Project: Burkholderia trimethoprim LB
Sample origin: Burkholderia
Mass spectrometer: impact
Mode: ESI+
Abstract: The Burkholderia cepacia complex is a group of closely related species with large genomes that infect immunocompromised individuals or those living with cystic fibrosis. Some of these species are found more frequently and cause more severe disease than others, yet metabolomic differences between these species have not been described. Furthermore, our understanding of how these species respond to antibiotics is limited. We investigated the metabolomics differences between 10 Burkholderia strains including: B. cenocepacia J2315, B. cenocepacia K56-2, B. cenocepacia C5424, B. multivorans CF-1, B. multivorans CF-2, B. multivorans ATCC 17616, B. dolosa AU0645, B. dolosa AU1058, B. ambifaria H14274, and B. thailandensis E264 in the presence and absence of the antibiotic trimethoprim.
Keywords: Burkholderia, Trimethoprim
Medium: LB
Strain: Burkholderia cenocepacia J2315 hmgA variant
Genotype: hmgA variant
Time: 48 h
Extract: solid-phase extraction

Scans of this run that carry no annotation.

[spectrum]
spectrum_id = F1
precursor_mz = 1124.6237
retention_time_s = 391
mz,norm. int.
342.2014,27
344.2017,32
454.2568,13
455.2929,37
472.2689,18
472.3191,11
583.3591,100
584.3620,33
653.4422,12
781.5073,39
782.5104,18
926.5529,82
927.5554,43
928.5596,11

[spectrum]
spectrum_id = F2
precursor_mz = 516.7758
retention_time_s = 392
mz,norm. int.
70.0686,33
86.1012,11
110.0772,33
116.0770,100
171.0860,23
183.1595,9
219.0929,29
223.1694,8
229.1680,16
245.1272,7
247.0901,11
251.1647,9
348.2246,10
393.7709,12

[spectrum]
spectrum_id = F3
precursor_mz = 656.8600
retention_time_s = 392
mz,norm. int.
70.0687,30
86.1007,36
116.0771,34
183.1592,14
211.1575,10
212.1160,16
213.1723,10
229.1691,14
230.1268,100
231.1291,10
244.1444,14
245.1316,16
331.1822,7
337.2437,12

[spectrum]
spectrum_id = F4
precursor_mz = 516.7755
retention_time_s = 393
mz,norm. int.
70.0687,36
86.1011,10
110.0773,31
116.0771,100
171.0860,25
183.1593,11
219.0927,25
223.1680,7
229.1679,12
247.0893,13
251.1651,8
279.1622,9
348.2248,11
393.7696,13

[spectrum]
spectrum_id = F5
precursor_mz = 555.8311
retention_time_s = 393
mz,norm. int.
70.0686,52
86.1012,41
116.0772,47
155.1263,18
167.0911,26
183.1594,22
195.0866,20
200.1507,81
211.1559,21
228.1475,41
229.1674,100
442.2987,35
442.8025,17
554.2966,28

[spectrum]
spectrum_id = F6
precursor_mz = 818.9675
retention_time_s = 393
mz,norm. int.
70.0682,27
116.0771,26
183.1603,39
200.1505,100
211.1561,73
228.1471,29
229.1675,51
230.1261,27
245.1279,26
326.2273,60
486.2969,28
705.4541,44
705.9562,30
816.5326,28

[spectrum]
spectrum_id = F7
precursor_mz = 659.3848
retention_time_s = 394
mz,norm. int.
70.0685,33
86.1010,18
116.0769,15
183.1590,11
211.1566,8
213.1004,9
213.1724,11
229.1679,10
230.1264,100
231.1297,13
244.1439,15
245.1280,69
656.9033,21
657.4054,24

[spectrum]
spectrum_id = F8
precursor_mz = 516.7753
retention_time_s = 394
mz,norm. int.
70.0687,31
86.1011,8
110.0774,31
116.0770,100
171.0860,28
183.1595,12
219.0923,25
223.1683,6
229.1673,12
247.0887,12
251.1648,10
279.1608,9
348.2229,9
393.7703,14

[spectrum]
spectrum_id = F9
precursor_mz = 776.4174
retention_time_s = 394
mz,norm. int.
70.0687,10
229.1676,9
230.1268,17
244.1432,9
245.1278,100
246.1310,14
296.2151,10
331.1812,8
365.2415,6
530.3292,12
583.3578,14
725.4608,34
726.4670,14
774.4676,21

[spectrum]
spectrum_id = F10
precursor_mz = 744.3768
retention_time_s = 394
mz,norm. int.
70.0689,44
155.0904,28
183.1597,46
211.1562,60
217.1454,32
227.1151,27
233.1100,25
233.1418,62
245.1413,26
261.1381,34
344.2025,42
376.2085,32
441.3342,24
742.4916,100

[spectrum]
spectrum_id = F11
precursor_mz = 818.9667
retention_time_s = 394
mz,norm. int.
70.0688,23
116.0769,21
183.1597,30
200.1509,100
211.1566,78
228.1481,31
229.1681,47
245.1277,18
326.2280,51
486.3014,18
542.8427,19
647.9163,21
705.4521,34
705.9568,25

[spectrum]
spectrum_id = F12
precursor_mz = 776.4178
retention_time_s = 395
mz,norm. int.
70.0692,13
229.1667,9
230.1268,17
244.1422,7
245.1276,100
246.1314,13
296.2149,10
331.1817,10
365.2408,7
530.3302,9
583.3597,10
725.4615,31
726.4651,11
774.4649,20

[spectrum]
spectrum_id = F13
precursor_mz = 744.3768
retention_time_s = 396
mz,norm. int.
70.0689,50
183.1597,41
211.1561,67
217.1459,36
227.1159,35
229.1679,34
233.1088,27
233.1416,68
245.1423,28
261.1389,36
344.2018,53
376.2091,31
441.3347,35
742.4926,100

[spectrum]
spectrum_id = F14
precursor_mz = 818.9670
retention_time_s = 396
mz,norm. int.
70.0693,27
116.0769,24
183.1597,32
200.1508,100
211.1562,75
228.1475,38
229.1678,56
326.2277,66
486.2987,28
542.8444,22
647.9176,32
705.4514,38
705.9521,31
818.9695,33

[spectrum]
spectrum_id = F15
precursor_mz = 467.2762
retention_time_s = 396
mz,norm. int.
70.0687,64
86.1014,21
110.0776,56
116.0769,100
117.0796,7
120.0879,22
183.1599,12
211.1570,8
223.1680,9
229.1677,35
245.1422,7
251.1631,9
279.1628,6
409.7717,8

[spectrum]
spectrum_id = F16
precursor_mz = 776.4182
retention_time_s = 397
mz,norm. int.
70.0686,15
86.1012,7
229.1679,7
230.1267,17
244.1430,7
245.1275,100
246.1316,9
296.2142,9
331.1812,10
530.3287,8
583.3589,10
725.4612,27
726.4661,10
774.4639,15

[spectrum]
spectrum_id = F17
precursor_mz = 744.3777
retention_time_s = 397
mz,norm. int.
70.0688,47
155.0896,26
183.1594,34
211.1557,55
217.1459,23
227.1150,26
229.1682,34
233.1413,69
261.1378,34
324.2469,23
344.2022,35
376.2081,34
441.3324,28
742.4916,100

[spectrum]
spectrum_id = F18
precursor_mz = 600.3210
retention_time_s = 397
mz,norm. int.
70.0688,84
72.0847,27
136.0832,36
171.1223,24
183.1594,26
212.1158,38
217.1468,34
235.1575,28
245.1404,32
263.1540,46
270.1969,24
329.2013,100
337.2428,40
360.2124,40

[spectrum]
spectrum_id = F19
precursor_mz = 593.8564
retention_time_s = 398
mz,norm. int.
70.0687,32
86.1013,14
147.0845,19
183.1597,9
200.1509,23
211.1561,10
228.1468,10
229.1681,11
244.1436,100
245.1449,17
308.2141,10
407.2907,11
480.3295,11
553.3658,13

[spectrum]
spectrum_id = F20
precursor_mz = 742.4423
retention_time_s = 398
mz,norm. int.
70.0688,78
86.1009,31
120.0869,19
127.0937,31
155.0900,63
183.1596,100
211.1559,87
215.1522,20
217.1463,36
229.1674,49
233.1422,32
245.1424,32
284.1559,28
376.2096,19

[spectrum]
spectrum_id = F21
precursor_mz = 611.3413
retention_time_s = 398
mz,norm. int.
70.0687,24
86.1011,9
101.0768,5
116.0769,6
120.0875,6
169.1434,8
197.1402,14
201.1348,6
245.1274,100
246.1309,11
296.2141,11
342.2022,7
395.2884,12
455.2915,5

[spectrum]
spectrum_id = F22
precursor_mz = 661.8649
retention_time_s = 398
mz,norm. int.
70.0687,18
86.1011,11
101.0765,4
169.1434,6
185.1758,5
197.1401,5
229.1675,12
244.1431,10
245.1273,100
246.1303,12
298.1939,6
342.2015,5
397.2682,7
496.3431,12

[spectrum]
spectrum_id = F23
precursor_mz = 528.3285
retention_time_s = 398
mz,norm. int.
70.0688,59
86.1010,24
110.0768,21
116.0773,10
127.0936,16
136.0834,12
155.0905,20
183.1592,15
211.1567,19
215.1515,55
223.1680,20
229.1680,100
251.1652,17
272.1769,23

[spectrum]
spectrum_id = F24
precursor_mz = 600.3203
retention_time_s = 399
mz,norm. int.
70.0688,77
72.0847,29
136.0832,35
155.0900,26
171.1227,31
212.1154,31
217.1457,40
235.1578,27
245.1420,36
263.1544,32
270.1966,34
329.2010,100
337.2439,36
344.2018,33

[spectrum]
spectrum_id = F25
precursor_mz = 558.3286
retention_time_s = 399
mz,norm. int.
70.0687,56
72.0844,31
86.1012,25
110.0769,19
116.0768,70
171.1590,45
183.1595,14
199.1555,39
200.1531,17
229.1670,20
459.2921,100
459.7942,54
460.2945,18
479.2692,18

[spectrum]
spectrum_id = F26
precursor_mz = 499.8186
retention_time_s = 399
mz,norm. int.
70.0686,71
72.0845,14
86.1009,37
110.0778,30
116.0767,44
183.1599,11
185.1756,9
211.1561,16
217.1458,8
223.1681,14
229.1675,100
230.1704,10
251.1648,16
385.7700,8

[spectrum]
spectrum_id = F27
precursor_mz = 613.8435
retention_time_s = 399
mz,norm. int.
70.0687,22
86.1012,9
116.0771,8
197.1399,13
201.1352,12
229.1682,8
245.1273,100
246.1309,15
296.2140,11
342.2018,8
344.2027,7
395.2888,9
499.3238,7
611.8848,10

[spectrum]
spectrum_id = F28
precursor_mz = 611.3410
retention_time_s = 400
mz,norm. int.
70.0688,19
86.1012,7
101.0763,5
120.0875,5
169.1434,7
197.1398,13
201.1348,5
245.1274,100
246.1303,11
296.2142,13
342.2014,7
344.2024,4
395.2886,11
455.2928,5

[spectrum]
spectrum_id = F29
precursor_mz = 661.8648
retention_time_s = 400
mz,norm. int.
70.0687,16
86.1012,9
169.1438,6
185.1756,6
197.1396,5
229.1680,17
244.1436,8
245.1273,100
246.1308,12
298.1938,8
342.2018,5
397.2683,8
455.2944,5
496.3420,12

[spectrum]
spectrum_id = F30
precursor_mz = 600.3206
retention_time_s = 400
mz,norm. int.
70.0687,64
72.0847,25
136.0833,35
155.0902,23
171.1222,35
212.1162,28
217.1462,34
235.1575,24
245.1412,38
263.1547,29
270.1969,39
329.2011,100
337.2429,42
344.2025,37

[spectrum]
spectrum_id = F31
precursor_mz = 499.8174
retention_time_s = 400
mz,norm. int.
70.0687,45
72.0847,12
86.1015,27
110.0770,30
116.0773,32
183.1600,11
185.1741,6
211.1559,16
223.1683,13
229.1677,100
230.1711,15
251.1658,14
348.2238,10
385.7716,6

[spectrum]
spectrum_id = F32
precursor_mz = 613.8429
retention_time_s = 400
mz,norm. int.
70.0688,22
86.1010,8
116.0770,5
120.0876,6
169.1430,7
197.1395,13
201.1348,8
245.1273,100
246.1306,17
296.2137,12
342.2015,8
344.2021,6
395.2879,10
611.8833,9

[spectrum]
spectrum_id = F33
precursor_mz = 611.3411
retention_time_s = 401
mz,norm. int.
70.0687,17
86.1010,7
101.0762,5
120.0875,5
169.1433,6
197.1397,12
245.1273,100
246.1307,12
296.2141,13
342.2009,8
395.2886,12
427.2961,3
455.2920,5
583.3593,3

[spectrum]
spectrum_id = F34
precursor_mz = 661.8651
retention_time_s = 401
mz,norm. int.
70.0688,16
86.1012,9
101.0764,4
169.1432,5
197.1399,4
229.1680,10
244.1440,7
245.1275,100
246.1315,11
298.1939,8
342.2025,5
397.2682,10
496.3426,14
583.3592,4

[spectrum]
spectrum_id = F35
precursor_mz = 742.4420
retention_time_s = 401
mz,norm. int.
70.0687,34
86.1011,21
120.0872,15
127.0934,32
155.0903,61
183.1597,100
211.1562,100
217.1461,18
231.1836,26
245.1417,18
284.1564,27
302.1674,15
324.2473,18
441.3333,16

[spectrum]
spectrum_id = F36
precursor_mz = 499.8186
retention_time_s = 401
mz,norm. int.
70.0688,47
72.0841,7
86.1011,27
110.0772,26
116.0771,24
136.0839,7
183.1596,11
211.1565,10
213.1724,8
217.1459,7
223.1678,11
229.1681,100
230.1710,10
251.1649,12

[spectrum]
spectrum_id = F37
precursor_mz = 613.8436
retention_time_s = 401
mz,norm. int.
70.0688,22
86.1010,9
116.0770,5
169.1429,7
197.1398,13
201.1348,5
245.1274,100
246.1313,15
296.2144,13
342.2020,7
344.2029,6
395.2886,10
611.3825,6
611.8860,9

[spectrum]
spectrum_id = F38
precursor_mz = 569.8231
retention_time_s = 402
mz,norm. int.
70.0686,39
86.1010,35
171.1592,15
185.1759,20
199.1559,15
213.1724,26
227.1171,15
229.1680,17
230.1264,19
245.1277,100
312.2463,19
342.2020,18
358.2201,32
455.2924,15

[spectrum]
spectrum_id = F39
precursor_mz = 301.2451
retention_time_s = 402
mz,norm. int.
81.0744,4
84.0853,100
85.0889,6
95.0910,4
129.1092,40
130.0936,30
147.1210,17
238.2283,5
256.0087,7
283.2530,4

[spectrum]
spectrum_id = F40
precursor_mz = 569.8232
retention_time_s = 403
mz,norm. int.
70.0688,49
86.1009,25
120.0876,18
132.1092,15
171.1596,14
185.1758,21
213.1720,29
227.1162,15
229.1676,15
244.1434,14
245.1275,100
312.2455,17
342.2007,16
358.2199,26

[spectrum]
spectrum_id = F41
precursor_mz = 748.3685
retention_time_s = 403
mz,norm. int.
70.0687,43
86.1010,26
116.0772,13
136.0833,6
183.1596,5
211.1560,7
233.1417,100
234.1452,14
261.1382,25
279.1502,11
376.2089,48
377.2121,9
632.3438,28
633.3483,12

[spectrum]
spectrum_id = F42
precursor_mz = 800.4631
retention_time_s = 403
mz,norm. int.
70.0687,40
86.1012,17
110.0775,20
127.0943,19
155.0902,50
183.1595,91
211.1562,100
245.1419,20
284.1561,20
288.2089,21
302.1678,25
324.2478,19
362.2035,75
399.2262,19

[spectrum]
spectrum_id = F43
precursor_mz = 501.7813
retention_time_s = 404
mz,norm. int.
70.0686,50
86.1012,24
110.0772,15
116.0768,11
136.0837,15
155.0904,12
185.1757,21
211.1565,11
213.1715,16
217.1461,13
229.1677,100
230.1709,12
383.2524,19
499.8508,17

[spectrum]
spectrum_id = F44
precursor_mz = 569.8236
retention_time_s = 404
mz,norm. int.
70.0687,43
72.0843,14
86.1011,24
120.0877,16
132.1091,15
171.1594,16
185.1750,18
199.1549,16
213.1713,30
244.1434,17
245.1273,100
312.2469,17
342.2013,15
358.2193,26

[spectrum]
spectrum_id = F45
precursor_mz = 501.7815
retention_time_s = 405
mz,norm. int.
70.0690,48
86.1009,26
110.0774,14
136.0834,20
155.0907,11
183.1604,11
185.1752,18
213.1719,18
217.1463,14
229.1678,100
230.1705,12
245.1426,9
383.2513,19
499.8530,13

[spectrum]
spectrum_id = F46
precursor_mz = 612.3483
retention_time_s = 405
mz,norm. int.
70.0689,33
86.1010,14
116.0770,15
171.1589,17
197.1397,15
199.1553,26
201.1349,13
227.1164,15
230.1272,13
245.1276,100
246.1300,14
298.2297,29
342.2010,10
344.2018,29

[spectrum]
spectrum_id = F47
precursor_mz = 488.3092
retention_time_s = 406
mz,norm. int.
70.0690,50
72.0844,8
86.1011,24
115.0934,10
116.0763,9
169.1442,15
183.1597,9
185.1751,13
197.1409,13
198.1355,11
213.1707,19
226.1317,38
229.1677,100
230.1712,12

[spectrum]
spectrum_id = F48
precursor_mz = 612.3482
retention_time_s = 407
mz,norm. int.
70.0688,44
72.0844,16
86.1011,17
116.0770,19
171.1587,29
199.1192,16
199.1554,48
201.1358,16
227.1156,24
230.1266,19
245.1276,100
298.2293,44
342.2005,15
344.2017,42

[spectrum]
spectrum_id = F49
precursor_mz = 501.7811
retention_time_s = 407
mz,norm. int.
70.0687,61
72.0843,10
86.1011,27
110.0771,16
136.0840,19
155.0903,13
185.1757,22
213.1719,21
217.1463,17
229.1676,100
230.1711,14
245.1422,12
383.2512,23
499.8511,12

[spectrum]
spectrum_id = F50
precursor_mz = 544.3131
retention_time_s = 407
mz,norm. int.
70.0688,52
86.1009,19
110.0774,26
116.0766,100
120.0879,10
127.0937,41
155.0898,39
183.1592,13
211.1569,10
229.1684,26
288.1512,14
302.1673,10
330.1638,18
544.3089,20

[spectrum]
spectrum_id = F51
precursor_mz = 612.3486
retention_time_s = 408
mz,norm. int.
70.0688,57
72.0846,22
86.1012,21
116.0769,25
120.0876,21
171.1587,46
199.1185,24
199.1556,65
227.1154,35
230.1270,23
245.1277,100
298.2299,76
342.2009,19
344.2014,72

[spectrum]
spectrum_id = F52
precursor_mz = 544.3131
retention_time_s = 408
mz,norm. int.
70.0686,52
86.1008,18
110.0773,31
116.0771,100
120.0885,15
127.0932,38
155.0905,42
183.1595,17
229.1665,18
288.1507,15
302.1681,15
330.1640,18
348.2232,11
544.3105,24

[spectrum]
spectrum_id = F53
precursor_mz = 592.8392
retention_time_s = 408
mz,norm. int.
70.0689,100
86.1010,27
110.0770,17
116.0768,44
120.0873,13
183.1591,29
211.1559,22
217.1462,78
229.1674,36
230.1261,13
244.1425,79
245.1418,30
337.2439,14
502.3093,13

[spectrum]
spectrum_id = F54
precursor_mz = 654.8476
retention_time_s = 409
mz,norm. int.
70.0688,100
86.1015,44
110.0774,58
116.0771,92
136.0834,67
183.1587,68
197.1401,24
211.1556,55
217.1479,24
229.1684,76
230.1261,50
244.1429,50
245.1273,62
652.8760,60

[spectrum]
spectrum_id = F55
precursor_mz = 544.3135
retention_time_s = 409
mz,norm. int.
70.0686,45
86.1007,14
110.0774,36
116.0768,100
120.0872,11
127.0932,43
155.0901,42
183.1605,16
211.1570,9
229.1673,13
251.1658,10
330.1644,16
348.2225,13
544.3062,13

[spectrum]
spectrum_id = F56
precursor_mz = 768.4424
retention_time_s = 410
mz,norm. int.
70.0683,56
116.0768,64
173.1382,48
211.1564,73
215.1509,59
226.1311,65
229.1676,59
230.1269,69
244.1431,84
263.1530,57
326.2294,54
340.1809,100
453.2710,52
473.3039,53

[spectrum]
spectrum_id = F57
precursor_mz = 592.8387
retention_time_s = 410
mz,norm. int.
70.0690,83
86.1015,19
110.0766,25
116.0767,51
120.0873,25
147.0843,22
155.0922,14
183.1592,29
211.1568,26
217.1457,73
229.1678,38
244.1432,100
245.1437,34
337.2447,21

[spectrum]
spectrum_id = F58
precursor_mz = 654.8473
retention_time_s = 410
mz,norm. int.
70.0685,100
86.1007,42
110.0771,69
116.0770,100
136.0829,48
169.1437,34
183.1595,93
211.1564,60
229.1678,63
230.1274,41
244.1444,42
245.1268,54
261.1400,27
652.8746,51

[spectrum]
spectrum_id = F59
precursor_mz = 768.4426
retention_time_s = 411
mz,norm. int.
70.0689,80
116.0775,60
173.1379,60
183.1598,64
211.1562,86
215.1510,65
226.1312,97
229.1670,57
230.1268,63
244.1423,69
245.1427,61
263.1546,63
340.1812,100
453.2715,55

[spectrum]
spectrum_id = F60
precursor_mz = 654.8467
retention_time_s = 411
mz,norm. int.
70.0690,82
86.1010,53
110.0770,72
116.0768,100
136.0826,52
169.1422,32
183.1591,66
211.1560,55
229.1677,44
230.1259,27
244.1426,33
245.1267,43
326.1908,21
652.8749,37

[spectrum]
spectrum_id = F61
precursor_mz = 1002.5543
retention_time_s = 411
mz,norm. int.
136.0833,9
155.0902,6
213.1717,13
217.1454,13
229.1676,42
245.1421,13
261.1381,7
286.1924,17
376.2447,7
383.2510,100
384.2542,20
399.2260,6
408.2148,6
627.3871,8

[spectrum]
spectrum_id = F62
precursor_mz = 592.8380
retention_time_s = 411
mz,norm. int.
70.0684,62
86.1010,20
110.0768,15
116.0764,28
120.0873,14
147.0846,15
183.1589,23
211.1556,19
217.1465,37
229.1671,22
244.1432,100
245.1444,22
497.3193,13
553.3645,13

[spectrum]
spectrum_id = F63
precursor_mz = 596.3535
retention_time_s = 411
mz,norm. int.
70.0689,31
86.1014,8
116.0772,7
147.0844,21
227.1156,9
229.1684,8
244.1429,100
245.1453,20
342.2010,7
344.2048,10
441.2753,10
497.3204,16
553.3660,11
554.3680,10

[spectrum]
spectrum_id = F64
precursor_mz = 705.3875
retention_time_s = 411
mz,norm. int.
70.0687,21
86.1007,4
116.0769,5
183.1596,8
197.1390,5
211.1574,6
213.0995,6
229.1678,19
230.1266,100
231.1296,11
244.1437,9
245.1415,5
310.2310,8
337.2436,6

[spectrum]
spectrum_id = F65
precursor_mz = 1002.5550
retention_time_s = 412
mz,norm. int.
136.0831,8
213.1720,12
217.1460,12
229.1675,40
245.1422,11
261.1381,6
286.1925,16
376.2450,7
383.2511,100
384.2542,19
399.2260,7
408.2150,6
530.3289,5
627.3870,9

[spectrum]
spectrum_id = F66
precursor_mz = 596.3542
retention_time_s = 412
mz,norm. int.
70.0688,22
86.1007,6
147.0842,20
227.1157,8
229.1673,7
244.1427,100
245.1447,18
342.2016,7
344.2068,8
441.2747,10
497.3209,14
497.8214,11
553.3660,14
554.3682,7

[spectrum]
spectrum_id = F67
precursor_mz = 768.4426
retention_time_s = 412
mz,norm. int.
70.0686,61
116.0766,57
173.1378,38
183.1591,50
211.1563,54
215.1514,38
226.1314,83
229.1669,61
230.1267,67
244.1436,63
263.1545,60
326.2246,41
340.1821,100
453.2739,42

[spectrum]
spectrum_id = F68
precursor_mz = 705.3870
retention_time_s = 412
mz,norm. int.
70.0688,21
155.0897,4
183.1595,8
197.1398,4
211.1568,5
213.0990,7
229.1685,14
230.1269,100
231.1300,10
244.1434,8
245.1425,5
310.2311,9
337.2428,6
365.2394,4

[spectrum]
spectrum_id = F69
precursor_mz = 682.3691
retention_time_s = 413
mz,norm. int.
70.0687,20
86.1009,4
116.0763,6
130.0560,5
147.0848,18
217.1462,8
226.1677,14
227.1169,7
229.1675,10
230.1264,5
244.1432,100
245.1453,15
440.2751,5
561.3713,6

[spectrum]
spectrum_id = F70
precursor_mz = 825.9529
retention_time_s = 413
mz,norm. int.
70.0683,19
227.1157,33
229.1302,11
229.1678,36
230.1261,39
245.1301,13
296.2134,20
331.1797,13
344.2008,100
345.2040,15
583.3572,22
584.3593,11
725.4595,68
726.4635,22

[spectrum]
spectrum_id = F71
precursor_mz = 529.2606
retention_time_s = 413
mz,norm. int.
70.0688,42
86.1004,14
110.0773,10
116.0765,13
127.0940,11
130.0727,15
155.0894,7
227.1303,100
228.1337,13
229.1676,50
255.1269,74
256.1309,13
283.1241,48
380.1823,16

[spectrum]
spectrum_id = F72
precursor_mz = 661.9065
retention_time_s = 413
mz,norm. int.
70.0687,15
86.1012,6
110.0777,5
147.0844,18
183.1600,5
211.1556,9
223.1677,6
227.1153,5
229.1681,6
244.1432,100
245.1454,14
251.1648,10
310.2313,6
440.2767,5

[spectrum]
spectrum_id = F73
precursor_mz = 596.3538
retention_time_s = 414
mz,norm. int.
70.0687,19
147.0846,19
171.1594,6
227.1162,7
244.1430,100
245.1446,16
342.2009,8
344.2108,8
413.2799,5
441.2754,10
497.3196,16
497.8202,9
553.3674,13
554.3670,10

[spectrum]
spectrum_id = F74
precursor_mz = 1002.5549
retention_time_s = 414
mz,norm. int.
136.0832,8
213.1719,13
217.1456,12
229.1675,40
245.1421,13
261.1381,6
286.1921,17
376.2450,7
383.2509,100
384.2542,20
399.2256,6
408.2150,6
530.3284,5
627.3867,9

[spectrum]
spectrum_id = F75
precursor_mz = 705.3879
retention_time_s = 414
mz,norm. int.
70.0687,16
155.0898,4
183.1589,6
211.1569,4
213.0988,6
229.1672,17
230.1263,100
231.1295,13
244.1427,6
310.2293,7
337.2415,7
360.2138,5
365.2400,5
530.3287,4

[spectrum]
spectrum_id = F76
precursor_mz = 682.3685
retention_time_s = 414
mz,norm. int.
70.0691,18
86.1016,6
116.0766,10
147.0852,14
215.1512,3
217.1464,8
226.1679,13
227.1156,5
229.1669,8
230.1259,4
244.1428,100
245.1445,18
440.2777,5
561.3699,5

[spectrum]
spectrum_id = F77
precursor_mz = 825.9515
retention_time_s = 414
mz,norm. int.
70.0683,13
227.1156,36
229.1317,12
229.1679,24
230.1268,33
244.1437,12
245.1383,13
296.2140,13
331.1806,17
344.2019,100
345.2045,15
583.3587,18
725.4604,60
726.4636,21

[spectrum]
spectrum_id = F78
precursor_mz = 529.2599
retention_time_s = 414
mz,norm. int.
70.0687,40
86.1011,18
110.0771,9
116.0771,19
127.0935,9
130.0724,12
227.1309,100
228.1343,11
229.1681,57
255.1271,79
256.1327,10
283.1237,62
284.1278,10
380.1819,21

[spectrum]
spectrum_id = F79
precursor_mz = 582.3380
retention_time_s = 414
mz,norm. int.
70.0685,56
86.1009,19
116.0772,15
169.1437,13
183.1587,12
185.1747,17
197.1396,11
213.1719,18
226.1316,16
229.1677,100
245.1346,13
255.1291,10
283.1567,11
409.3051,20

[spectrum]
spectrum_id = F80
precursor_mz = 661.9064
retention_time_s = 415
mz,norm. int.
70.0688,14
86.1010,8
147.0845,18
169.1425,5
211.1561,7
223.1685,6
227.1148,9
229.1673,7
244.1429,100
245.1446,16
251.1644,10
310.2313,5
344.2008,8
440.2753,6

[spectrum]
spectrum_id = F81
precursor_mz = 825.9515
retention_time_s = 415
mz,norm. int.
70.0691,12
227.1156,42
229.1676,22
230.1271,32
244.1435,13
245.1281,14
296.2132,19
331.1801,18
344.2012,100
345.2053,14
583.3578,25
626.3884,12
725.4622,59
726.4634,25

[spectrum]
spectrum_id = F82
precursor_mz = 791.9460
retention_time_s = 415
mz,norm. int.
70.0690,37
110.0774,24
116.0767,38
171.1585,23
183.1598,47
211.1560,100
229.1672,50
244.1426,23
245.1287,22
326.2255,60
530.3157,30
635.3903,27
692.9277,23
693.4265,20

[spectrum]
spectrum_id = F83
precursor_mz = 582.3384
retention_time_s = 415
mz,norm. int.
70.0686,52
72.0845,12
86.1010,18
116.0766,12
169.1430,19
183.1596,10
185.1754,20
197.1395,14
213.1716,18
226.1311,11
229.1676,100
230.1714,15
283.1558,10
409.3056,23

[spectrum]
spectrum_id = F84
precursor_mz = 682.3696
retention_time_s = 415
mz,norm. int.
70.0688,31
86.1011,11
116.0767,22
147.0849,11
185.1023,7
211.1554,6
215.1508,8
217.1456,15
226.1675,16
229.1676,18
230.1256,11
233.1114,7
244.1430,100
245.1464,18

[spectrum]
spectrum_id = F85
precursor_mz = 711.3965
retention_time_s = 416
mz,norm. int.
70.0687,47
86.1012,25
199.1186,23
227.1158,36
229.1313,17
229.1678,25
230.1273,39
244.1426,29
344.2013,100
345.2061,13
397.2676,17
428.2398,27
496.3402,28
711.3972,27

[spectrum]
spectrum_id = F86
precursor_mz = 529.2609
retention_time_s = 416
mz,norm. int.
70.0688,42
86.1011,18
110.0771,17
116.0769,32
120.0871,8
127.0932,8
130.0716,13
227.1306,100
228.1352,11
229.1675,47
255.1278,86
256.1293,12
283.1234,50
380.1815,19

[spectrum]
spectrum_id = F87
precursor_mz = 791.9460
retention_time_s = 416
mz,norm. int.
70.0685,30
116.0768,39
171.1586,39
183.1596,52
199.1547,23
211.1558,100
229.1673,32
245.1290,19
326.2257,72
473.7715,30
530.3156,25
530.8173,18
692.9263,24
693.4254,17

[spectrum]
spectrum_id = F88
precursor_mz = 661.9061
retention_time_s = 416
mz,norm. int.
70.0688,28
86.1010,14
147.0851,21
197.1396,14
211.1567,10
227.1164,21
229.1680,15
244.1433,100
245.1288,18
245.1446,16
251.1643,9
296.2135,13
344.2024,37
395.2888,10

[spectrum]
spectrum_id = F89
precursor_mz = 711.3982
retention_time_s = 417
mz,norm. int.
70.0689,37
86.1014,21
199.1193,21
227.1154,38
229.1677,16
230.1273,39
244.1431,18
298.1936,13
344.2018,100
345.2041,18
397.2696,16
428.2391,20
496.3426,31
711.4047,23

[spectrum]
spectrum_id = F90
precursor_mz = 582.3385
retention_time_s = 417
mz,norm. int.
70.0691,47
86.1011,20
116.0775,13
169.1429,15
183.1595,10
185.1754,19
197.1397,17
213.1720,17
226.1317,17
229.1676,100
230.1726,14
245.1307,15
283.1555,10
409.3058,18

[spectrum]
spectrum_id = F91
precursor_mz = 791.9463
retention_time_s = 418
mz,norm. int.
70.0685,31
116.0764,39
171.1586,30
183.1595,57
199.1553,28
211.1563,100
229.1684,23
326.2263,73
473.7697,33
530.3146,29
530.8159,19
635.3894,23
635.8905,21
692.9246,23
